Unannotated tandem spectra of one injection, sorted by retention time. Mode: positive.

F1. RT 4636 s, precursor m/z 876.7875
strong (>30%): 603.5250 577.5098 184.0705
medium (5-30%): 817.5967 693.6033 575.4960 265.2482 146.9796 135.1148 123.1149 121.0996 109.0994 97.0997 95.0842

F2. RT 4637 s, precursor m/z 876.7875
strong (>30%): 817.7339 603.6600 577.5519
medium (5-30%): 859.7964 575.4976
weak (<5%): 858.7026 818.6788 605.5879 579.5212 578.4502 576.6088 549.5211

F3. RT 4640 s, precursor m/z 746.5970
strong (>30%): 184.0209
medium (5-30%): 729.7052 728.8925 605.6824 547.3668
weak (<5%): 703.5891

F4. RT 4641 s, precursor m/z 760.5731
strong (>30%): 183.9926
medium (5-30%): 743.6034 742.6155 619.7194 547.5007
weak (<5%): 702.4213 700.5681 505.1418 504.1624 280.9991

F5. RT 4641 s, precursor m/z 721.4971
strong (>30%): 184.0703
medium (5-30%): 291.2272 247.2015 186.0747 185.0739 133.0839
weak (<5%): 177.1088

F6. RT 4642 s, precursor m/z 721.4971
strong (>30%): 705.5090 704.6707
medium (5-30%): 662.4589 184.0486
weak (<5%): 664.5219 663.5829 661.7045 603.5736 364.2878 291.1035

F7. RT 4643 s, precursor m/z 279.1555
strong (>30%): 261.1653 219.0506 205.0665 149.0036
medium (5-30%): 247.1276 243.1526 237.2253 233.1616 221.1068 218.0231 208.9822 195.1081 167.0508 95.0738

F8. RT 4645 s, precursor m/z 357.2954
strong (>30%): 339.2655 245.1855 115.0366
medium (5-30%): 348.8500 340.3588 325.3679 315.1460 297.1037 296.2540 285.2991 269.1229 257.1549 226.9784 133.0610

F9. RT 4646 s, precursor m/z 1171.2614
strong (>30%): 1161.9623 1154.6282 1135.2372 1129.3702 1128.0374 1119.5492 1111.4663 1072.2026 1047.1311 1022.1041 986.1147 845.2103 727.5398 424.3410

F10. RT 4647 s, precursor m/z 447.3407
strong (>30%): 289.0825 141.0385
medium (5-30%): 430.2651 429.4086 389.2087 387.2954 307.2737 149.0248
weak (<5%): 418.8021 388.3426

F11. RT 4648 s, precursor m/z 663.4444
strong (>30%): 551.3200 495.2587
medium (5-30%): 607.3813 439.1966

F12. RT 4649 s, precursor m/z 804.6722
strong (>30%): 183.9671
medium (5-30%): 786.6223
weak (<5%): 787.6027 775.0513 746.6388 744.7191 591.3470

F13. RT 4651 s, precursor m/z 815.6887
strong (>30%): 797.8049 183.9998
medium (5-30%): 806.3097 798.5590 757.4976 756.6698 754.3010 735.4321 730.6844 712.9280 704.4871 576.5048 559.3446 537.5488

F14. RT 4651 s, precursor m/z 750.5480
strong (>30%): 184.0705
medium (5-30%): 400.9912 399.9912 398.9894 316.8986 186.0746 185.0741 124.9980
weak (<5%): 315.8974 314.8983

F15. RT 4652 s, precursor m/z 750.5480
strong (>30%): 732.4564 707.4620 693.0011 691.8948 390.3521 364.3109 183.9674
medium (5-30%): 733.6144 714.7712 690.5309 609.6077 387.3121 361.3181 185.0714

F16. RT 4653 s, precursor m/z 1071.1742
strong (>30%): 1053.7356 1053.1211 1036.4990 1024.4822 927.3846 632.5914 390.2766 389.2613
medium (5-30%): 1057.2345 1039.2145 1037.3899 1011.2256 597.2922 388.1971

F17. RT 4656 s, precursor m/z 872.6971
strong (>30%): 855.6152 184.0304
medium (5-30%): 854.1938 849.3174 813.5496 742.4814 601.6652 599.8345 575.6602 464.4297
weak (<5%): 860.4083 833.0087 827.5864 616.4416

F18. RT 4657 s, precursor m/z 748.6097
strong (>30%): 184.0141
medium (5-30%): 731.6970 730.5868 690.5499 607.5787 563.5869 385.2921 364.2301 185.0551
weak (<5%): 713.5980 712.5677 705.5370 688.1073 510.4529

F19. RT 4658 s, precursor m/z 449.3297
strong (>30%): 431.3014 391.1380 389.2054
medium (5-30%): 432.2243 407.1368 406.4070 392.1884 390.0916 388.2743 309.2274 291.1913 290.1776 179.0098 142.1000

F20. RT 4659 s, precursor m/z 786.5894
strong (>30%): 184.0037
medium (5-30%): 769.5763 768.9069 750.2888 727.4681
weak (<5%): 777.3375 726.3977 712.6737

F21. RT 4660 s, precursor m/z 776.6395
strong (>30%): 758.6654 184.0802
medium (5-30%): 759.6340 753.3275 746.2987 740.9557 733.6324 714.3495 713.4858 706.8472 677.6335 591.5168 538.5639 185.0448

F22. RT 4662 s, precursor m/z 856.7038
strong (>30%): 184.0183

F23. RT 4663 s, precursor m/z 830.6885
strong (>30%): 184.0270
weak (<5%): 812.5762

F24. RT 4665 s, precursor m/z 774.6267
strong (>30%): 183.9716
medium (5-30%): 756.5013 731.6321 686.7881 185.0498
weak (<5%): 764.6273 714.2772 689.7078 613.2317

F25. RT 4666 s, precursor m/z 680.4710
strong (>30%): 663.5851 662.5906 624.4567
medium (5-30%): 671.7903 671.1863 661.8038 648.5128 644.3602 623.4442 622.2889 620.6359 606.5541 598.4153 577.7822

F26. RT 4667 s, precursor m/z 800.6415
strong (>30%): 184.0001
medium (5-30%): 783.5867 782.6772 781.9661 778.6970 764.8174 743.1719 741.7372 560.6495 544.7450 461.3411
weak (<5%): 791.9447 757.5962 753.8608

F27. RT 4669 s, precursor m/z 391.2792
strong (>30%): 279.1046 148.9462 113.0998
medium (5-30%): 373.2539 261.0588 166.9560 71.0509

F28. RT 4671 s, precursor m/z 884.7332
strong (>30%): 183.9850
medium (5-30%): 875.5883 868.7554 867.5189 866.6376 852.7269 826.1074 824.6978 628.6985 627.6720 600.6691 504.5114
weak (<5%): 851.8479 602.4763

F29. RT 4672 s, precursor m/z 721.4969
strong (>30%): 184.0370
medium (5-30%): 712.1183 704.5995 703.6145 702.8639 691.3472 685.3800 678.5947 663.2435 662.5488 661.3446 595.4115 580.6086 185.1136

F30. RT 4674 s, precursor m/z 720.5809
strong (>30%): 184.0766
medium (5-30%): 703.4551 702.4779 594.3696
weak (<5%): 701.8300 659.7878 579.6424 482.3788

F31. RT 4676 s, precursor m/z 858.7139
strong (>30%): 184.0289
medium (5-30%): 841.5742 840.6647 798.7095 717.8248 185.0616
weak (<5%): 842.4380 831.9977 799.6233 186.0532

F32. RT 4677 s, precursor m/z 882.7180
strong (>30%): 183.9739
medium (5-30%): 865.3551 864.6118 844.3146 823.6526 822.5955 626.6167 616.4401 600.4630 599.6904 504.3061
weak (<5%): 860.8231 720.5181 506.3495

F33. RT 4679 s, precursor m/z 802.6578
strong (>30%): 184.0179
medium (5-30%): 784.4921 759.4597
weak (<5%): 785.6814

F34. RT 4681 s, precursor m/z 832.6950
strong (>30%): 185.0352 183.9665
medium (5-30%): 824.0148 816.8486 815.4650 814.5751 807.8989 773.4675 759.4000 756.2307 649.7051 577.4572 355.0983 186.1894

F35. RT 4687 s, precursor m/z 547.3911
strong (>30%): 530.4339 435.2832 305.0891
medium (5-30%): 529.5386 489.2269 488.3271 487.2703 434.6651 323.0641
weak (<5%): 538.5684 528.5614 417.2573

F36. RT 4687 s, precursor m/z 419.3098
strong (>30%): 149.0211
medium (5-30%): 361.1682 360.8334 318.9631 224.9736 205.9635 135.0785 123.1156 117.0680 109.1000
weak (<5%): 401.3782 398.9114 391.2762 139.0648

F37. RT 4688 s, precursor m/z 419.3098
strong (>30%): 293.2214 275.0808 127.0814
medium (5-30%): 402.3073 401.2876 361.2945 359.1306 149.0530
weak (<5%): 383.2608 363.2252 135.1678

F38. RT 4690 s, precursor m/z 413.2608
strong (>30%): 395.2244 353.1629 301.1168
medium (5-30%): 396.2284 377.2740 371.0587 370.2420 367.2111 355.0665 273.1530 269.1849 255.0994 205.2318 171.0992

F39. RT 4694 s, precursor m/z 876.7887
strong (>30%): 603.5251 577.5095 184.0704
medium (5-30%): 817.5944 693.6038 671.6209 575.4957 265.2487 146.9792 123.1152 121.0995 109.0996 97.0997 95.0845

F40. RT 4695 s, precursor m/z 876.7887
strong (>30%): 817.6708 603.6840 577.5777
medium (5-30%): 859.8707 858.7048 605.6334 579.5801
weak (<5%): 819.0012 578.6017 576.5235 575.7469

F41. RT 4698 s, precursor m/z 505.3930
strong (>30%): 488.3629 487.4305
medium (5-30%): 497.3759 476.0150 469.4998 462.3258 461.2819 447.2045 446.0851 445.2386 433.2624 429.4134 411.2746 375.3416

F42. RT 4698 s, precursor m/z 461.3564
strong (>30%): 222.9732 149.0211
medium (5-30%): 461.3568 459.1844 403.2262 235.2001 224.9758 223.9749 179.0240 137.9982 135.0780 109.1002 97.0998 95.0837

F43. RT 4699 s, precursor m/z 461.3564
strong (>30%): 452.3846 444.2433 443.2318 403.2074 401.1342 307.2445 303.2520 289.1517 155.0560
medium (5-30%): 433.3558 425.2735 405.2271 321.2281 141.0759

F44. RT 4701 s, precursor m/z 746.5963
strong (>30%): 605.5868 183.9821
medium (5-30%): 729.5811 728.6450 547.4592
weak (<5%): 727.7655 703.4633 184.9949

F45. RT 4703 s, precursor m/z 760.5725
strong (>30%): 184.0073
medium (5-30%): 743.4873 742.6169 619.6733 547.4299
weak (<5%): 701.9905 700.8344 505.2539 504.3312

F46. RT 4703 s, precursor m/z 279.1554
strong (>30%): 219.0361 218.9044 205.9696 149.0213 123.0787 95.0842
medium (5-30%): 261.2162 261.1614 222.9729 207.9717 201.0427 123.1150 121.0994 109.0998

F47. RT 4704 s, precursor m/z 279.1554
strong (>30%): 261.1657 235.1385 205.1161
medium (5-30%): 243.2548 237.1332 236.1544 219.0432 206.0620 189.0370 185.2326 166.9679 165.1483 149.1406 125.1171

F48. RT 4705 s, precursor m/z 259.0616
strong (>30%): 242.2270 241.1220 199.0986
medium (5-30%): 231.1842 227.2277 217.1520 215.1185 213.1725 203.2364 199.9514 175.2174 173.1188 159.1304 147.0528

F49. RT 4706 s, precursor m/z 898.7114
strong (>30%): 881.7289 184.0640
medium (5-30%): 880.4469 863.2476 857.1941 839.7229 813.8735 716.1410 625.6669 601.5758 599.6354 577.6987 503.8000 492.5049

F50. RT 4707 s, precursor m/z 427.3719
strong (>30%): 129.0528 111.0424 101.0583
medium (5-30%): 312.9182 300.9515 234.1097 203.1249 185.1146 147.0634 139.1096 109.0996
weak (<5%): 330.9559 207.9624 123.1152

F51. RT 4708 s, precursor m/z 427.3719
strong (>30%): 269.1479
medium (5-30%): 410.2374 409.2356 369.1903 367.0867 315.1786 287.1750 185.0742 129.0699
weak (<5%): 385.2405 111.0007

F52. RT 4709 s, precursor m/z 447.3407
strong (>30%): 289.1551 141.1360
medium (5-30%): 429.3481 388.9855 307.1904 99.1122
weak (<5%): 430.2716 149.0170

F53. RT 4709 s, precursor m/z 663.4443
strong (>30%): 551.3193 495.2580
medium (5-30%): 607.3807 439.1960

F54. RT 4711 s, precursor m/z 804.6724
strong (>30%): 183.9873
medium (5-30%): 786.5585
weak (<5%): 787.6357 757.0895 745.6304 744.7870 185.0124

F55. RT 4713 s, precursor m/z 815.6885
strong (>30%): 815.6904 797.8079 183.9814
medium (5-30%): 798.6930 779.9293 758.0753 757.2545 715.7286 573.4061
weak (<5%): 784.4110 676.8076 488.9750 447.9120 381.1097

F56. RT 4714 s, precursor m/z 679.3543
strong (>30%): 662.5260 661.3469 623.4169 621.0616
medium (5-30%): 633.3044 619.5153 618.8850 616.2772 607.4556 567.4996 291.3039
weak (<5%): 631.5291 529.1817 489.3999

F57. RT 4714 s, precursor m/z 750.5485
strong (>30%): 184.0704
medium (5-30%): 400.9910 399.9903 398.9887 387.2842 186.0751 185.0739
weak (<5%): 361.2680

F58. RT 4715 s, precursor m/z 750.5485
strong (>30%): 732.7167 692.8116 691.9778 390.3341 387.3077 364.3378 361.3409 184.0399
medium (5-30%): 733.5068 732.0912 707.6072 690.2339 609.5527 565.4933

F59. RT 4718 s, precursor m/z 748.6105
strong (>30%): 184.0277
medium (5-30%): 731.4777 730.4144 690.3666 688.4216 607.6960 385.2722 364.2976 185.1127
weak (<5%): 712.5237 705.6292 563.3578

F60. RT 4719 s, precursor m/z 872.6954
strong (>30%): 855.7577 184.0656
medium (5-30%): 863.4640 854.8320 846.2411 813.6503 731.7196 687.6984 599.4413 575.5898 492.4952 490.4051 464.3125
weak (<5%): 812.5364

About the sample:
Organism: Homo sapiens
Instrument: LTQ Orbitrap Velos
Time: 48 h
Extract: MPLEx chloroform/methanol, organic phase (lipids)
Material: cultured lung cells, lipid extract
Treatment: pandemic H1N1 influenza virus (Cal04)
Method: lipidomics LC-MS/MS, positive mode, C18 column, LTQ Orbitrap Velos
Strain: Calu-3
Study: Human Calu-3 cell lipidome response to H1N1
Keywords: omics, lipidomics, H7N9
